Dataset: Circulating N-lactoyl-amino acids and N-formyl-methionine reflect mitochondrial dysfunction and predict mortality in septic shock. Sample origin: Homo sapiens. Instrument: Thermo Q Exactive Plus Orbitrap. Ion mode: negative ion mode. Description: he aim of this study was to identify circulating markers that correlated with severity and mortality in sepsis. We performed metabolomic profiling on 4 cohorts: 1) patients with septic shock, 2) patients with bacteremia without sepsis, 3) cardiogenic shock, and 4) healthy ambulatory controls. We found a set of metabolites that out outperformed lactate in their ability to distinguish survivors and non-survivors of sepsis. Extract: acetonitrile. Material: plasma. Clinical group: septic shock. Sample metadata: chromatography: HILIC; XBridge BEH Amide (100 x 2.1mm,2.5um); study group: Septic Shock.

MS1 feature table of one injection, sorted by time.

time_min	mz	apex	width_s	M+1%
3.31	343.995	1.7e5	15	-
3.31	147.066	1.5e5	12	-
3.31	134.038	1.1e5	14	-
3.31	509.276	1.1e5	21	-
3.31	202.032	1.0e5	7	-
3.31	112.090	8.4e4	12	-
3.31	278.975	7.9e4	11	-
3.31	220.062	7.4e4	11	-
3.31	225.065	7.4e4	8	-
3.31	90.010	7.4e4	48	-
3.31	134.865	5.8e4	18	-
3.31	184.038	5.4e4	7	-
3.31	250.982	5.4e4	8	-
3.31	173.039	5.3e4	12	-
3.31	454.188	5.0e4	15	-
3.31	277.978	4.0e4	12	-
3.31	280.938	3.7e4	12	-
3.31	156.043	3.3e4	7	-
3.33	246.044	4.3e5	11	12
3.33	199.038	1.8e5	8	-
3.33	166.984	1.1e5	18	-
3.33	187.019	9.2e4	14	-
3.33	277.090	8.8e4	11	-
3.33	253.942	8.6e4	32	-
3.33	347.038	6.5e4	9	-
3.33	165.031	6.0e4	7	-
3.33	311.912	4.7e4	12	-
3.35	252.942	5.0e5	24	-
3.35	208.935	4.7e5	19	-
3.35	330.919	4.6e5	14	28
3.35	185.022	2.8e5	16	-
3.35	312.909	2.4e5	17	25
3.35	346.092	2.2e5	10	-
3.35	254.939	1.9e5	26	-
3.35	251.945	1.2e5	24	-
3.35	329.923	1.0e5	13	-
3.35	367.055	8.3e4	10	-
3.35	200.951	7.3e4	27	-
3.35	94.030	6.9e4	15	-
3.35	222.991	4.1e4	22	-
3.35	132.946	4.0e4	23	-
3.35	369.052	3.7e4	7	-
3.35	326.088	3.7e4	6	-
3.35	181.026	2.8e4	8	-
3.37	258.921	3.1e5	22	-
3.37	323.054	2.6e5	10	-
3.37	210.932	1.7e5	18	-
3.37	310.116	1.6e5	8	-
3.37	162.042	1.4e5	11	-
3.37	234.931	1.3e5	26	-
3.37	325.051	8.6e4	8	-
3.37	348.089	7.4e4	7	-
3.37	172.958	7.0e4	21	-
3.37	282.052	6.7e4	9	-
3.37	209.934	4.9e4	18	-
3.37	250.945	3.2e4	15	-
3.37	106.041	3.1e4	20	-
3.39	276.932	1.2e5	21	-
3.39	253.019	1.1e5	12	-
3.39	385.029	9.4e4	10	-
3.39	257.925	6.6e4	24	-
3.39	259.921	5.9e4	21	-
3.39	286.912	5.3e4	12	-
3.39	387.025	3.2e4	9	-
3.39	276.055	3.0e4	7	-
3.41	245.078	6.1e5	10	10
3.41	305.099	5.8e4	9	-
3.43	211.002	5.2e4	10	-
3.45	114.031	1.5e5	11	-
3.45	193.013	8.8e4	10	-
3.45	97.005	8.4e4	10	-
3.45	107.050	8.0e4	29	-
3.45	232.925	5.4e4	20	-
3.45	86.008	2.9e4	20	-
3.45	337.168	2.7e4	11	-
3.47	160.842	6.2e5	5	-
3.47	162.839	5.9e5	5	-
3.47	197.808	3.0e5	5	-
3.47	195.811	2.3e5	5	-
3.47	248.024	2.0e5	12	9
3.47	164.836	1.7e5	5	-
3.47	257.078	1.3e5	10	-
3.47	199.805	1.3e5	5	-
3.47	293.055	1.3e5	10	-
3.47	295.052	4.5e4	9	-
3.47	195.011	2.9e4	6	-
3.49	137.036	1.3e5	14	-
3.51	411.108	6.7e4	10	-
3.53	619.289	3.5e5	6	32
3.53	151.040	2.3e5	30	10
3.53	599.321	6.4e4	9	-
3.56	215.015	4.3e5	10	6
3.56	597.305	1.6e5	5	34
3.56	332.077	9.6e4	10	-
3.56	334.074	3.2e4	8	-
3.56	581.241	3.2e4	5	-
3.58	197.808	3.7e5	5	-
3.58	195.811	2.8e5	5	-
3.58	595.289	2.5e5	5	32
3.58	164.836	2.1e5	6	-
3.58	199.954	1.1e5	26	-
3.58	105.047	4.5e4	10	-
3.58	216.029	3.3e4	5	-
3.60	160.842	7.4e5	6	-
3.60	162.839	7.2e5	6	-
3.60	180.053	4.1e5	9	-
3.60	183.052	2.9e5	11	-
3.60	199.805	1.8e5	9	-
3.60	344.157	8.7e4	23	-
3.60	569.273	8.1e4	5	-
3.60	303.082	3.9e4	5	-
3.60	836.675	3.3e4	19	-
3.60	330.481	3.1e4	19	-
3.62	526.248	4.2e5	9	31
3.62	243.135	4.2e5	6	-
3.62	197.958	2.2e5	26	-
3.62	91.967	4.3e4	20	-
3.62	195.114	3.5e4	7	-
3.62	200.041	3.1e4	10	-
3.62	328.484	3.0e4	16	-
3.64	77.016	3.1e5	11	-
3.64	264.626	2.3e5	6	26
3.64	550.246	8.7e4	6	-
3.64	125.946	8.7e4	28	-
3.64	352.155	5.6e4	5	-
3.64	293.066	4.6e4	6	-
3.64	244.041	4.2e4	6	-
3.64	356.915	3.9e4	21	-
3.64	329.483	3.5e4	15	-
3.66	139.985	7.3e5	10	-
3.66	241.120	6.4e5	10	12
3.66	167.035	2.2e5	12	-
3.66	252.088	1.9e5	6	-
3.66	195.976	1.6e5	28	-
3.66	193.979	1.4e5	28	-
3.66	335.102	8.3e4	9	-
3.66	476.183	7.0e4	6	-
3.66	108.920	5.9e4	27	-
3.66	242.961	5.6e4	26	-
3.66	138.988	4.9e4	15	-
3.66	302.928	4.7e4	17	-
3.66	695.332	3.8e4	12	-
3.66	164.984	3.1e4	10	-
3.66	258.975	2.9e4	15	-
3.66	694.001	2.8e4	19	-
3.66	133.066	2.7e4	16	-
3.68	288.779	3.9e5	19	-
3.68	264.101	3.9e5	6	-
3.68	140.976	3.9e5	27	16
3.68	127.051	3.1e5	6	-
3.68	429.241	2.7e5	6	21
3.68	89.970	2.1e5	27	-
3.68	134.013	1.5e5	10	-
3.68	74.940	1.3e5	23	-
3.68	290.776	1.2e5	19	-
3.68	99.926	1.1e5	33	-
3.68	393.265	9.7e4	7	-
3.68	197.973	9.2e4	28	-
3.68	98.036	8.8e4	13	-
3.68	245.093	8.6e4	5	-
3.68	233.045	8.2e4	13	-
3.68	169.062	7.3e4	7	-
3.68	168.030	7.0e4	5	-
3.68	156.067	7.0e4	25	-
3.68	126.056	4.8e4	6	-
3.68	136.010	4.4e4	6	-
3.68	181.992	2.8e4	5	-
3.70	72.943	6.0e5	25	-
3.70	70.946	5.5e5	26	-
3.70	126.031	3.5e5	16	-
3.70	87.973	3.4e5	27	-
3.70	159.066	3.3e5	11	-
3.70	203.050	2.8e5	8	-
3.70	108.030	2.7e5	11	-
3.70	301.078	2.5e5	6	-
3.70	336.160	1.6e5	15	-
3.70	337.168	1.6e5	5	-
3.70	125.036	1.0e5	17	-
3.70	157.062	7.2e4	20	-
3.70	106.923	7.1e4	22	-
3.70	138.056	6.7e4	13	-
3.70	121.044	6.4e4	8	-
3.70	196.843	6.2e4	29	-
3.70	291.210	5.0e4	10	-
3.70	192.067	4.8e4	10	-
3.70	89.053	4.1e4	15	-
3.70	164.035	3.7e4	15	-
3.72	131.035	7.2e5	12	-
3.72	112.999	6.7e5	12	11
3.72	129.056	6.1e5	25	-
3.72	145.051	4.8e5	11	-
3.72	112.986	4.7e5	16	-
3.72	105.019	4.6e5	11	-
3.72	196.029	3.8e5	8	-
3.72	173.082	3.3e5	11	-
3.72	119.045	3.1e5	13	-
3.72	127.015	3.0e5	18	-
3.72	187.098	2.8e5	12	-
3.72	130.051	2.6e5	15	-
3.72	222.077	2.1e5	6	-
3.72	112.015	1.9e5	20	-
3.72	123.048	1.8e5	11	-
3.72	481.244	1.6e5	7	-
3.72	240.984	1.5e5	5	-
3.72	143.035	1.4e5	11	-
3.72	297.062	1.3e5	7	-
3.72	257.176	1.2e5	7	-
3.72	123.949	1.1e5	29	-
3.72	157.051	1.1e5	16	-
3.72	171.066	9.2e4	18	-
3.72	121.033	8.9e4	9	-
3.72	319.059	8.5e4	6	-
3.72	120.049	8.3e4	15	-
3.72	197.022	7.6e4	11	-
3.72	201.113	7.5e4	13	-
3.72	838.005	7.4e4	12	-
3.72	156.030	6.9e4	12	-
3.72	303.233	5.2e4	12	-
3.74	147.066	7.8e5	5	-
3.74	172.062	7.5e5	5	-
3.74	105.053	6.7e5	6	-
3.74	249.044	6.0e5	5	-
3.74	88.004	6.0e5	15	-
3.74	94.981	5.3e5	5	-
3.74	144.067	4.7e5	8	13
3.74	158.082	4.7e5	6	11
3.74	283.264	4.4e5	21	19
3.74	74.025	4.4e5	17	-
3.74	144.030	4.4e5	6	-
3.74	79.957	4.1e5	5	-
3.74	252.063	4.1e5	5	-
3.74	103.044	4.0e5	5	-
3.74	251.021	3.8e5	7	-
3.74	220.114	3.5e5	4	-
3.74	281.249	3.5e5	18	19
3.74	217.086	3.3e5	5	-
3.74	275.095	3.3e5	6	-
3.74	183.139	3.2e5	5	-
3.74	103.075	2.7e5	5	-
3.74	279.233	2.7e5	16	23
3.74	132.055	2.6e5	5	-
3.74	103.043	2.6e5	6	-
3.74	167.046	2.4e5	7	-
3.74	170.082	2.1e5	5	-
3.74	103.006	2.1e5	5	-
3.74	125.991	2.0e5	5	-
3.74	250.024	1.9e5	6	-
3.74	85.030	1.9e5	7	-
3.74	128.040	1.8e5	5	-
3.74	99.045	1.7e5	5	-
3.74	186.114	1.6e5	6	-
3.74	145.014	1.6e5	5	-
3.74	327.072	1.6e5	5	-
3.74	269.176	1.6e5	6	-
3.74	210.033	1.5e5	6	-
3.74	269.212	1.5e5	18	-
3.74	143.071	1.5e5	25	-
3.74	192.981	1.4e5	5	-
3.74	103.045	1.4e5	5	-
3.74	106.981	1.4e5	5	-
3.74	137.987	1.4e5	6	-
3.74	253.083	1.3e5	5	-
3.74	278.113	1.3e5	5	-
3.74	254.040	1.3e5	6	-
3.74	159.030	1.3e5	9	-
3.74	313.093	1.2e5	5	-
3.74	231.068	1.1e5	6	-
3.74	224.056	1.1e5	5	-
3.74	185.082	1.1e5	16	-
3.74	88.041	1.1e5	17	-
3.74	234.081	1.1e5	5	-
3.74	114.056	9.4e4	12	-
3.74	132.868	9.3e4	41	-
3.74	128.072	8.6e4	10	-
3.74	91.051	8.4e4	29	-
3.74	252.080	7.9e4	5	-
3.74	188.093	7.0e4	5	-
3.74	187.061	6.4e4	13	-
3.74	141.031	6.3e4	30	-
3.74	118.970	6.3e4	47	-
3.74	271.228	6.2e4	16	-
3.74	127.076	5.7e4	15	-
3.74	90.011	5.6e4	7	-
3.74	295.228	5.3e4	12	-
3.74	155.071	4.7e4	8	-
3.74	152.035	4.3e4	17	-
3.74	123.009	3.4e4	18	-
3.76	195.033	7.2e5	7	-
3.76	115.040	5.8e5	12	-
3.76	111.045	4.7e5	5	-
3.76	180.034	4.7e5	5	-
3.76	287.124	3.2e5	6	36
3.76	158.046	2.4e5	6	-
3.76	249.061	2.2e5	14	-
3.76	284.991	2.0e5	7	-
3.76	112.040	1.5e5	15	-
3.76	122.025	1.2e5	42	-
3.76	225.008	1.1e5	5	-
3.76	253.218	1.1e5	21	-
3.76	171.103	1.1e5	31	-
3.76	314.056	1.1e5	5	-
3.76	295.808	1.0e5	80	-
3.76	323.134	9.1e4	9	-
3.76	182.950	8.8e4	7	-
3.76	297.243	8.5e4	18	-
3.76	573.237	8.4e4	8	-
3.76	340.076	7.9e4	5	-
3.76	278.938	7.5e4	27	-
3.76	297.028	7.2e4	6	-
3.76	92.975	6.7e4	31	-
3.76	190.018	6.4e4	5	-
3.76	140.035	5.7e4	26	-
3.76	271.626	5.4e4	5	-
3.76	241.218	4.5e4	32	-
3.76	169.087	3.7e4	22	-
3.78	230.997	7.1e5	5	-
3.78	128.047	5.5e5	6	-
3.78	236.103	5.1e5	6	-
3.78	345.156	4.7e5	7	19
3.78	100.004	4.3e5	7	-
3.78	232.087	3.5e5	6	-
3.78	500.279	3.4e5	9	31
3.78	243.160	2.8e5	9	-
3.78	328.998	2.1e5	10	-
3.78	305.055	2.1e5	7	-
3.78	479.229	2.1e5	6	30
3.78	93.035	1.8e5	7	-
3.78	337.058	1.7e5	7	-
3.78	611.380	1.6e5	12	37
3.78	235.106	1.3e5	5	-
3.78	150.056	1.2e5	16	-
3.78	406.975	1.0e5	6	-
3.78	267.035	1.0e5	20	-
3.78	164.023	1.0e5	6	-
3.78	253.145	8.6e4	7	-
3.78	328.002	8.6e4	12	-
3.78	336.061	6.9e4	5	-
3.78	123.020	5.1e4	34	-
3.78	97.030	5.0e4	17	-
3.80	207.014	6.1e5	12	-
3.80	137.024	2.2e5	17	-
3.80	312.074	1.8e5	11	-
3.80	116.973	1.5e5	59	-
3.80	168.041	1.5e5	7	-
3.80	230.023	1.3e5	5	-
3.80	266.061	1.3e5	7	-
3.80	267.045	1.2e5	7	-
3.80	239.040	1.2e5	5	-
3.80	325.165	9.9e4	6	-
3.80	143.131	8.9e4	5	-
3.80	208.062	8.2e4	6	-
3.80	110.036	7.2e4	11	-
3.80	289.189	7.2e4	5	-
3.80	259.013	6.7e4	5	-
3.80	314.906	6.1e4	15	-
3.80	187.121	6.1e4	5	-
3.80	92.931	6.0e4	14	-
3.80	202.072	5.8e4	5	-
3.80	307.050	5.7e4	7	-
3.80	130.087	5.1e4	16	-
3.80	126.020	4.6e4	35	-
3.80	130.059	3.9e4	21	-
3.82	251.095	3.9e5	7	-
3.82	623.344	3.0e5	6	38
3.82	355.068	3.0e5	7	-
3.82	320.102	3.0e5	9	-
3.82	163.007	2.9e5	9	-
3.82	229.048	2.4e5	10	-
3.82	157.027	2.1e5	9	-
3.82	303.002	2.0e5	9	-
3.82	226.024	1.9e5	9	-
3.82	206.017	1.7e5	10	-
3.82	197.046	1.5e5	9	-
3.82	354.072	1.4e5	6	-
3.82	287.091	1.2e5	10	-
3.82	248.064	1.1e5	12	-
3.82	235.068	1.1e5	6	-
3.82	159.024	9.2e4	9	-
3.82	322.099	8.3e4	7	-
3.82	597.365	7.7e4	7	-
3.82	250.098	7.5e4	5	-
3.82	244.041	6.4e4	6	-
3.82	220.062	6.3e4	12	-
3.82	277.144	5.9e4	5	-
3.82	462.287	5.2e4	11	-
3.82	309.652	4.0e4	5	-
3.84	100.023	6.0e5	6	-
3.84	181.072	4.1e5	7	-
3.84	144.012	2.9e5	6	-
3.84	121.051	2.9e5	7	-
3.84	246.992	2.8e5	6	-
3.84	210.932	2.6e5	10	-
3.84	147.047	2.5e5	11	-
3.84	242.044	1.7e5	9	-
3.84	110.025	1.1e5	27	-
3.84	482.230	1.0e5	9	-
3.84	253.093	9.6e4	8	-
3.84	269.031	7.2e4	9	-
3.84	169.834	6.9e4	16	-
3.84	273.146	5.9e4	6	-
